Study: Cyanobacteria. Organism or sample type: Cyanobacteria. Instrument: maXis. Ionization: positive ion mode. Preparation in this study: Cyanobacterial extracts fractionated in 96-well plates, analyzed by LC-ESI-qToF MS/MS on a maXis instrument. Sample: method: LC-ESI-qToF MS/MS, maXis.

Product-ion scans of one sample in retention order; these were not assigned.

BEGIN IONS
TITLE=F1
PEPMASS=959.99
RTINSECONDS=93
568.96 105
593.73 98
694.68 82
769.31 87
830.20 85
838.85 80
901.78 89
959.97 999
960.06 87
END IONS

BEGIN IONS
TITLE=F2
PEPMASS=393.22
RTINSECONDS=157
110.98 69
136.98 63
140.97 58
154.02 104
159.42 58
189.06 58
218.02 72
239.06 63
270.88 69
283.02 95
300.53 77
313.14 58
314.05 61
315.20 79
350.79 57
391.23 55
393.21 999
393.46 57
393.58 65
END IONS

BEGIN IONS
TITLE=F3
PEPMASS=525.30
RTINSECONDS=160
135.05 55
176.03 64
281.38 50
281.86 44
333.44 45
339.02 50
357.67 48
365.04 56
383.93 44
388.17 44
388.90 47
392.98 55
398.91 50
400.93 47
441.31 44
445.15 48
450.18 48
471.99 51
479.25 55
525.04 39
525.29 999
525.35 94
END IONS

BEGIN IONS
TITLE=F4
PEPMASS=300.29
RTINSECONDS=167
135.08 52
140.14 100
141.14 53
162.97 67
168.02 56
178.97 54
197.97 52
206.10 60
209.15 91
219.22 50
223.14 52
223.94 82
225.01 68
226.01 51
229.08 51
242.00 57
263.04 77
264.74 67
267.14 60
281.07 51
300.28 999
300.64 63
END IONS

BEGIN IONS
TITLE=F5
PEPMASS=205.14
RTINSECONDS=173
50.23 34
64.21 43
106.52 38
119.09 41
136.08 42
139.04 40
144.08 41
149.09 34
149.11 32
149.89 36
162.97 62
164.97 35
165.10 37
175.07 49
178.12 559
179.12 72
180.98 96
182.91 37
183.58 35
185.00 36
196.07 32
205.13 999
END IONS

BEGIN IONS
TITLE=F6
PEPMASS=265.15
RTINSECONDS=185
88.31 68
109.00 67
114.97 71
152.38 89
168.95 63
180.54 70
184.90 82
186.73 65
187.14 82
203.02 84
214.09 81
215.08 78
221.60 65
221.64 67
226.56 89
245.15 70
245.65 76
247.03 67
250.10 82
263.13 160
263.15 124
265.14 999
END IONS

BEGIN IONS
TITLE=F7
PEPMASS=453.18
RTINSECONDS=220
119.09 57
158.93 59
177.17 67
232.92 60
233.16 56
237.09 45
243.94 41
246.01 38
252.17 60
283.81 41
298.02 61
320.89 45
327.09 43
334.09 42
341.07 57
344.84 42
372.93 42
399.55 38
413.15 47
453.17 999
453.24 74
453.41 55
END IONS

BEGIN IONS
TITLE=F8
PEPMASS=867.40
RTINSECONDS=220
158.96 25
205.09 32
226.95 34
382.12 29
416.91 31
418.42 22
437.20 52
437.25 26
438.20 24
443.23 23
452.88 22
453.17 999
454.17 371
454.39 26
455.17 188
455.23 28
456.17 126
457.23 25
539.17 28
679.29 28
706.36 22
801.72 30
END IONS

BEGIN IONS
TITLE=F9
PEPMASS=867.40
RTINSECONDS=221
131.66 22
402.70 22
437.19 58
453.17 999
453.28 21
453.94 21
454.17 341
455.17 137
456.17 69
576.46 22
711.94 21
729.68 26
END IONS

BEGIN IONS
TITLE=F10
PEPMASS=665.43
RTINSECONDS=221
136.97 58
168.03 37
209.97 41
301.04 34
341.12 35
346.81 39
364.86 66
437.19 87
439.20 58
441.72 34
453.17 46
479.13 34
507.89 38
510.35 37
531.88 42
544.77 35
557.77 45
560.25 43
584.37 40
615.80 44
665.41 999
665.49 89
END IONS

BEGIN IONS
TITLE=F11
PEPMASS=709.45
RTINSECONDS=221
267.04 50
284.17 59
286.99 69
370.86 54
412.19 77
416.94 55
431.25 51
437.19 257
438.19 102
452.84 53
453.16 81
453.77 58
481.10 73
523.81 53
560.53 77
580.76 57
597.76 55
601.13 59
602.77 58
617.79 51
662.72 54
709.43 999
END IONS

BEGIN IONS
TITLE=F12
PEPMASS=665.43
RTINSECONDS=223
209.97 26
226.95 24
236.39 38
292.89 27
347.90 24
437.19 99
439.21 30
453.17 36
485.15 27
512.31 25
533.47 29
581.26 29
588.75 24
592.82 26
611.11 25
625.86 28
628.39 25
641.62 31
665.21 27
665.41 999
665.52 24
665.64 33
END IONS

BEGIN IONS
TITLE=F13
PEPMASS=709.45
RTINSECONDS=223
177.09 41
207.01 47
209.23 35
216.91 34
287.14 43
355.87 33
370.64 33
391.35 44
437.20 123
438.20 92
453.16 34
458.81 34
496.83 38
579.43 36
589.24 38
636.12 34
640.95 38
674.97 35
681.43 41
706.50 35
709.12 39
709.43 999
END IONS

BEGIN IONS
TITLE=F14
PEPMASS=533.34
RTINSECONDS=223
52.24 30
207.03 29
226.96 44
239.19 31
296.05 33
297.23 31
323.60 34
329.17 36
342.86 29
345.13 32
401.40 36
410.07 34
428.88 33
429.70 38
437.19 32
438.21 33
453.09 30
458.78 39
466.68 44
490.84 29
533.33 999
533.43 47
END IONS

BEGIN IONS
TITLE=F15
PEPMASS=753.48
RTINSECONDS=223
158.96 42
281.96 49
285.93 54
301.19 44
335.21 44
343.19 45
350.21 55
408.13 52
437.20 239
438.19 85
453.18 58
502.52 42
524.83 67
595.33 42
614.74 44
637.18 45
640.96 53
686.41 60
694.80 44
706.61 45
749.51 47
753.46 999
END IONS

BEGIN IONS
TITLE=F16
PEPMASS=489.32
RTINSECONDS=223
187.89 66
192.48 61
233.15 69
275.91 57
277.14 85
294.17 68
308.87 66
313.49 82
313.97 55
337.90 68
344.09 80
348.81 63
369.96 57
392.86 57
418.88 61
429.68 77
454.78 65
489.16 55
489.30 999
END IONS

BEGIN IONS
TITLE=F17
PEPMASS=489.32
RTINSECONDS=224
138.55 57
162.93 58
163.04 54
176.06 49
201.87 47
273.93 48
285.90 46
287.04 60
287.90 46
291.50 51
331.18 64
350.88 44
357.90 57
372.99 43
397.91 59
405.17 49
410.87 65
455.76 52
489.09 32
489.30 999
END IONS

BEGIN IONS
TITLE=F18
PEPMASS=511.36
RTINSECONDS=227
87.90 93
169.22 93
169.96 103
185.15 999
186.16 147
239.02 91
247.95 83
251.92 93
278.43 89
288.92 163
307.26 99
317.23 177
322.89 91
356.37 89
356.95 89
385.07 101
437.19 431
453.15 101
461.27 81
509.30 130
511.26 97
511.35 116
END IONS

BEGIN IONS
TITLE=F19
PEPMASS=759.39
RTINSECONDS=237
158.96 60
226.94 61
226.97 64
304.19 70
437.19 999
437.28 70
438.19 213
439.19 115
441.29 66
475.98 58
499.86 60
508.82 73
513.36 66
518.40 75
550.83 61
575.79 81
607.80 60
644.26 64
663.75 61
668.75 63
692.23 64
712.78 64
END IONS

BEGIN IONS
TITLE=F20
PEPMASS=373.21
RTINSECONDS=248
115.04 73
129.07 76
136.02 128
139.14 88
193.08 73
203.08 75
204.08 128
221.92 78
247.10 78
273.12 79
275.12 83
286.15 94
314.91 79
315.16 103
322.42 87
323.16 75
341.17 412
342.17 280
355.19 256
356.19 107
371.21 73
373.20 999
END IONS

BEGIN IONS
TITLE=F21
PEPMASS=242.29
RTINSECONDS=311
107.97 62
130.01 73
130.06 60
135.05 70
140.14 62
143.99 76
162.97 203
165.01 78
168.83 65
171.02 67
180.98 79
192.04 65
195.12 70
196.83 70
198.13 71
200.72 84
208.53 88
223.35 67
224.91 73
225.01 71
242.24 79
242.28 999
END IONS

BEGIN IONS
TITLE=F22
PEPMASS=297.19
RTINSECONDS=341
80.14 120
153.10 102
161.13 71
221.09 90
232.92 76
234.89 67
238.49 81
240.23 69
247.63 79
257.25 74
257.94 69
258.28 95
259.28 104
262.25 65
274.10 78
276.99 124
279.23 72
281.15 81
282.04 76
282.09 86
296.99 85
297.18 999
END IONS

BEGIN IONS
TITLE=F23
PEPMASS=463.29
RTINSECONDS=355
87.07 107
147.09 81
151.07 77
197.97 74
219.11 79
262.12 100
333.76 86
341.83 74
359.04 98
365.15 81
375.20 74
382.19 75
409.74 82
426.18 82
434.85 81
441.59 95
442.20 74
442.73 75
460.77 145
461.20 77
462.90 81
463.28 999
END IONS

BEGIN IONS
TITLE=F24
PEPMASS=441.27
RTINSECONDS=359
102.57 33
124.08 43
133.08 50
144.08 35
177.11 46
199.12 33
243.12 33
247.21 33
251.12 32
312.12 40
333.22 33
356.93 34
370.92 36
386.47 33
405.79 37
430.76 35
430.80 34
438.25 89
439.27 35
439.74 44
441.26 999
441.33 34
END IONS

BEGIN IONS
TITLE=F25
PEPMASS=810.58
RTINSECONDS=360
235.14 232
261.14 271
301.14 311
303.13 265
337.10 377
354.22 298
371.16 232
375.03 284
464.05 251
485.06 291
544.93 271
608.22 304
671.76 337
684.16 251
744.75 251
751.28 271
766.75 232
781.01 337
810.45 218
810.55 999
END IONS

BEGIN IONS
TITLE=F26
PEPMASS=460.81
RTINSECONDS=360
171.07 481
182.05 481
194.94 518
221.13 679
239.09 567
243.12 592
276.66 654
278.20 493
335.15 629
356.21 715
361.19 999
365.14 555
369.13 481
376.89 506
385.21 765
386.85 506
389.21 567
393.21 579
435.20 542
452.30 752
460.43 542
460.76 481
END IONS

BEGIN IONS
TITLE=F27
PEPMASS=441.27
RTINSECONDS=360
96.62 26
121.07 24
175.08 24
209.12 31
267.18 24
304.16 25
337.19 27
353.21 30
371.16 27
406.73 31
409.59 26
416.75 26
430.77 40
431.28 27
438.25 90
438.75 50
439.76 26
441.18 30
441.26 999
441.45 25
441.55 26
441.61 29
END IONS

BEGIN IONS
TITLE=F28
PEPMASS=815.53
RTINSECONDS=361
176.06 19
182.04 19
226.95 25
255.24 21
269.16 22
287.97 21
294.93 20
335.13 21
357.21 19
371.17 27
392.88 24
472.88 19
498.73 19
659.03 20
730.39 23
746.37 25
770.26 24
771.09 26
773.02 22
812.59 40
813.21 23
815.51 999
END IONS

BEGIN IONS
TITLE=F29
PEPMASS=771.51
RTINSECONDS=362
155.07 14
200.95 13
226.96 16
342.23 19
371.16 14
488.83 19
536.38 17
582.08 19
639.55 16
639.84 13
640.84 17
643.33 14
654.78 15
685.37 14
687.97 13
709.25 14
728.96 14
735.58 15
744.35 18
767.53 30
771.31 18
771.49 999
END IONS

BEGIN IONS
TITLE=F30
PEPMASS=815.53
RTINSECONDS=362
256.24 24
292.23 16
337.11 16
375.20 20
376.17 16
417.89 18
423.01 20
539.75 16
541.07 19
594.77 16
675.26 23
694.80 17
705.78 21
742.08 18
771.47 18
774.51 18
786.72 20
811.57 33
812.49 16
813.73 16
815.16 19
815.51 999
END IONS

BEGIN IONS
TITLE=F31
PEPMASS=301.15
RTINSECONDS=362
96.18 80
99.37 107
113.06 62
121.33 62
171.48 76
183.17 70
220.85 57
220.93 57
224.31 63
229.73 57
245.07 107
255.18 111
256.69 76
258.27 72
258.30 67
261.04 63
269.14 91
297.06 67
299.20 55
299.32 59
301.03 44
301.14 999
END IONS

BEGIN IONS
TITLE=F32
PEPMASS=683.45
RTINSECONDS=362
147.99 25
174.03 30
184.98 25
220.93 31
241.86 27
287.14 31
288.97 30
352.10 27
371.17 33
371.22 29
372.17 27
392.92 26
445.82 33
463.25 28
597.94 29
619.11 28
620.02 31
669.64 29
680.50 30
683.34 33
683.43 999
683.65 29
END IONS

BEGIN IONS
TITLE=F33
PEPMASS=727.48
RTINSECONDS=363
162.06 12
171.06 10
223.08 13
230.11 14
231.93 13
259.12 14
291.23 11
313.19 17
327.93 11
413.27 10
472.79 11
475.27 10
476.77 14
482.11 11
532.81 14
600.32 12
620.76 10
641.35 15
655.36 12
656.02 10
723.49 12
727.46 999
END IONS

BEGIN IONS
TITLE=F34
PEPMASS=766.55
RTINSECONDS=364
158.96 191
177.11 209
220.94 223
226.95 149
291.23 152
292.93 170
313.18 156
314.89 149
479.14 163
560.88 156
585.86 159
632.59 159
637.26 159
666.98 174
685.37 216
685.82 234
688.05 184
715.60 152
727.15 174
741.53 152
749.50 230
766.53 999
END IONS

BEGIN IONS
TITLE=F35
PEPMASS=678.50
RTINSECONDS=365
133.08 185
159.01 236
177.13 213
199.10 282
203.16 199
210.32 217
247.21 185
256.91 250
290.98 199
291.23 204
318.11 199
333.13 185
335.26 190
400.23 217
506.99 236
528.78 254
561.96 236
592.83 213
643.40 204
661.46 481
662.45 278
678.47 999
END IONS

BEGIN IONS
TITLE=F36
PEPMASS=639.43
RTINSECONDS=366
75.98 11
187.09 10
199.10 10
199.13 13
205.15 10
214.12 13
232.24 10
287.15 26
302.14 10
361.20 10
391.23 10
420.23 11
526.32 10
553.30 13
567.32 19
568.40 11
577.92 10
588.82 10
627.77 11
635.50 10
639.41 999
639.53 15
END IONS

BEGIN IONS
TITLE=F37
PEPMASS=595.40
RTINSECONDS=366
127.03 22
171.07 28
184.10 21
219.07 21
255.23 26
263.11 25
267.27 22
302.11 24
317.12 34
319.19 28
331.17 20
347.17 20
402.26 23
434.84 24
468.49 21
469.23 25
480.34 23
556.04 25
580.46 25
595.27 21
595.38 999
595.49 25
END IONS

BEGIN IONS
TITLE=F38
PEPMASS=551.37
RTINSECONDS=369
125.06 21
140.08 23
169.08 24
183.11 23
227.12 20
232.09 19
273.15 20
287.15 31
301.14 18
303.14 19
331.17 18
334.91 22
398.89 20
424.97 24
425.21 38
426.23 23
442.07 20
473.48 21
480.26 28
527.79 20
531.39 33
551.36 999
END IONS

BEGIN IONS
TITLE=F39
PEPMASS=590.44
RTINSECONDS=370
115.69 163
127.14 148
133.09 145
163.00 188
237.13 185
239.15 152
247.20 156
248.70 141
279.02 163
291.23 148
292.35 163
296.33 166
298.19 145
301.15 282
313.23 166
313.94 152
316.21 206
345.85 170
361.78 166
573.41 586
573.66 174
590.43 999
END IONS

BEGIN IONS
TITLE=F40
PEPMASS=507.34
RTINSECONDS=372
71.58 16
112.05 19
170.09 18
171.06 31
184.11 20
191.01 20
199.10 16
215.08 21
243.12 17
259.12 27
271.15 17
289.42 16
372.17 21
381.19 16
382.19 16
385.10 16
393.77 17
395.76 20
404.17 20
421.22 31
435.20 16
507.33 999
END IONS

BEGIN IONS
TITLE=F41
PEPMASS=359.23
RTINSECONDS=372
107.96 71
119.66 78
141.01 95
151.64 97
158.96 78
163.02 80
247.13 80
248.24 95
281.11 86
282.92 75
288.92 67
299.20 78
300.23 76
306.18 99
329.22 75
357.15 117
357.20 71
357.23 69
359.15 48
359.22 999
END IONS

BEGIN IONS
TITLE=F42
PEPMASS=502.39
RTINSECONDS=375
142.06 357
158.96 348
179.99 384
228.12 392
244.13 392
291.24 357
298.04 357
349.17 437
359.20 999
367.03 401
381.26 482
415.18 357
421.22 357
438.20 366
443.00 473
445.93 401
451.00 357
458.19 357
461.17 366
485.35 776
485.41 348
502.38 705
END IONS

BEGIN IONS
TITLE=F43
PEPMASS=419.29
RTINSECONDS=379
98.04 14
113.32 12
155.07 17
171.06 14
247.20 13
254.90 13
293.14 23
294.14 14
300.95 11
308.66 15
323.43 11
333.17 38
365.14 12
368.54 16
375.18 17
378.52 16
387.32 14
387.51 13
389.64 12
390.49 12
419.18 130
419.28 999
END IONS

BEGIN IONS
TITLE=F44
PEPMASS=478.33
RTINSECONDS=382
162.13 60
177.15 52
204.10 57
218.91 60
234.09 89
257.96 57
282.80 53
284.18 82
286.16 53
292.91 79
297.82 63
329.20 74
350.17 54
364.15 52
434.26 43
435.26 123
437.00 64
441.21 50
441.29 52
449.28 50
450.29 77
478.32 999
END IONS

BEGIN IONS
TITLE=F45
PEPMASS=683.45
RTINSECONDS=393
158.97 75
177.11 75
207.08 75
226.95 71
259.17 68
285.93 70
288.93 144
303.41 78
305.91 83
315.17 65
380.90 89
405.03 66
427.05 78
464.44 78
485.80 68
569.22 65
570.81 76
575.88 91
593.42 66
675.54 86
680.49 89
683.43 999
END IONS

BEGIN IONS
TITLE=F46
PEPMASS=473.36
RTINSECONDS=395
185.85 90
193.13 66
200.94 69
226.91 60
278.89 60
282.90 66
338.87 86
354.03 98
361.20 69
385.18 64
388.09 66
407.14 69
410.16 105
419.15 81
428.17 69
429.24 60
458.32 71
459.45 81
468.31 91
471.30 79
473.26 85
473.34 999
END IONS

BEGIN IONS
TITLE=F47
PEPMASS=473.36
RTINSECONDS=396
147.08 58
183.14 56
243.96 66
269.95 50
270.98 53
297.92 50
375.57 80
386.85 53
387.86 60
412.02 78
413.18 50
433.13 57
437.28 74
451.15 69
453.12 58
470.27 64
470.79 98
471.29 80
471.34 57
473.19 56
473.34 999
473.40 60
END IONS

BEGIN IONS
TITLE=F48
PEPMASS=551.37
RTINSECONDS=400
163.12 56
177.09 65
177.39 61
198.64 53
220.93 53
270.31 48
350.93 51
370.90 48
378.47 56
390.96 53
407.28 49
420.17 49
424.86 46
425.22 65
437.90 54
465.24 73
484.79 48
496.20 51
519.01 48
523.94 55
526.13 48
551.35 999
END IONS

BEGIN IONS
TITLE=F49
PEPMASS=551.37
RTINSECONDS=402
185.08 82
270.31 105
350.90 86
386.18 74
402.18 78
465.24 111
526.03 90
542.81 53
548.17 74
548.39 78
551.01 115
551.11 70
551.35 999
END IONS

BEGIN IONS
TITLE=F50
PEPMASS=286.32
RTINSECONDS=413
45.46 26
98.97 26
110.49 26
123.77 28
130.26 25
147.08 25
154.30 25
154.36 30
163.75 26
172.93 24
190.90 24
207.17 32
213.11 25
239.94 26
244.88 32
246.03 33
249.19 23
268.31 38
275.37 25
284.33 475
284.60 24
286.31 999
END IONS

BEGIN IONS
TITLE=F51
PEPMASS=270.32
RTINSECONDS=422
89.68 48
100.40 65
109.11 44
113.09 58
117.93 46
143.08 54
156.97 44
158.96 76
168.31 50
185.03 69
193.95 64
212.85 76
224.91 54
231.93 45
233.97 60
241.85 50
244.87 46
252.10 46
255.14 63
268.17 56
270.32 999
END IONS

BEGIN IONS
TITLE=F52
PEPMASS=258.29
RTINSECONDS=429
73.11 78
89.14 62
108.99 87
121.18 87
133.40 89
135.05 82
136.09 87
139.36 65
146.48 62
160.05 63
177.08 98
183.98 82
190.17 67
190.98 71
203.13 97
235.25 76
236.58 68
237.65 71
239.07 81
256.27 65
256.30 67
258.28 999
END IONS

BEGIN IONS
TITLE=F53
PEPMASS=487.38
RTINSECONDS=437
209.10 63
216.92 67
261.02 70
264.11 62
308.08 56
337.00 59
340.96 54
365.15 59
370.23 56
376.28 54
380.26 64
397.84 66
401.17 76
406.16 54
419.18 67
442.19 64
460.20 59
467.78 60
468.27 64
485.29 79
487.29 64
487.36 999
END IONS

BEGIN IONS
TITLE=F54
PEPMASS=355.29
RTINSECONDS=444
58.79 82
135.10 65
172.00 79
186.87 68
188.98 75
193.13 90
220.94 65
241.14 79
245.22 77
259.02 68
263.25 75
288.92 128
290.20 87
298.33 67
313.29 68
331.30 70
331.82 65
338.30 75
347.09 72
353.32 92
355.16 70
355.28 999
END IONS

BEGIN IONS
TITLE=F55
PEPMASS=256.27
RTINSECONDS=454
117.10 13
130.09 11
141.24 11
155.08 11
165.16 10
197.06 13
203.15 13
207.17 11
210.77 12
211.62 11
212.94 11
213.92 11
230.12 14
232.97 14
235.00 11
237.20 11
238.86 15
245.15 12
248.12 10
254.18 12
255.94 15
256.26 999
END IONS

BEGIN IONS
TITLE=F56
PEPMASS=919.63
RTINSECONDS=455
107.97 271
172.04 228
215.97 228
226.95 375
270.98 244
277.20 228
312.13 228
341.92 228
565.96 299
677.97 299
679.02 239
690.69 201
705.94 239
751.19 223
783.81 239
825.85 223
848.76 217
855.69 223
872.66 228
904.23 271
916.66 239
919.59 999
END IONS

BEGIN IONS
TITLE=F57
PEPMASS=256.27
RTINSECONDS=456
49.71 21
58.85 22
74.82 22
83.79 20
90.66 21
111.96 26
112.10 21
133.10 56
134.75 23
150.33 24
157.09 24
172.17 24
196.10 28
197.97 23
203.10 31
206.81 25
225.13 22
227.73 30
233.65 24
233.98 23
240.27 30
256.26 999
END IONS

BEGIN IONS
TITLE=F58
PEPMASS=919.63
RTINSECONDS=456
187.95 367
226.95 312
247.13 367
268.97 328
288.92 336
353.07 367
366.90 359
370.98 304
422.96 343
467.81 297
543.66 328
570.81 320
581.83 351
781.20 328
789.98 343
827.24 328
842.34 304
843.20 320
853.90 453
857.24 484
869.73 320
919.60 999
END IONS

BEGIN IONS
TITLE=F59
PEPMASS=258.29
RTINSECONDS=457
49.72 95
52.70 64
57.98 81
63.08 93
68.06 95
121.10 76
123.08 78
123.12 63
145.37 90
169.32 79
172.57 78
175.57 74
179.12 90
188.99 74
189.17 76
201.17 73
205.09 103
218.41 76
223.28 78
232.93 69
256.26 999
258.28 919
END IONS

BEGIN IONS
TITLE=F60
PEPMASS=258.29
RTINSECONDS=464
109.10 62
145.10 56
150.39 61
162.85 74
177.16 85
177.46 65
181.12 71
182.16 62
189.16 95
201.13 67
206.66 79
225.16 59
230.58 64
238.94 61
240.27 96
242.20 58
243.43 73
244.06 65
255.64 67
256.26 230
256.30 74
258.28 999
END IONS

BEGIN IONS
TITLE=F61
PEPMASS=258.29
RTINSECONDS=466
105.07 64
105.09 74
111.08 88
118.07 60
120.74 57
123.08 72
133.10 60
152.12 54
159.44 70
161.07 57
161.13 54
189.17 54
200.19 57
211.09 67
215.22 55
220.93 59
238.97 67
241.14 67
256.26 342
256.45 58
258.19 79
258.28 999
END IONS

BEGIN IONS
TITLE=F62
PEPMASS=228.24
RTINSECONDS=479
120.08 67
128.95 72
134.35 70
137.03 81
137.13 102
145.93 137
158.96 75
163.94 115
173.03 65
182.98 65
185.63 78
186.92 65
186.96 88
191.93 69
196.59 91
201.13 70
204.97 75
208.17 76
215.03 78
226.03 99
227.95 65
228.23 999
END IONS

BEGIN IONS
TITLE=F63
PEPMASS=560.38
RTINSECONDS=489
100.14 72
135.05 63
158.96 55
158.98 61
211.15 50
242.04 61
265.96 59
288.92 98
309.28 52
310.29 59
356.91 60
363.93 52
402.62 64
425.29 54
427.77 56
484.75 52
544.02 70
557.12 55
557.88 73
558.37 112
560.30 63
560.35 999
END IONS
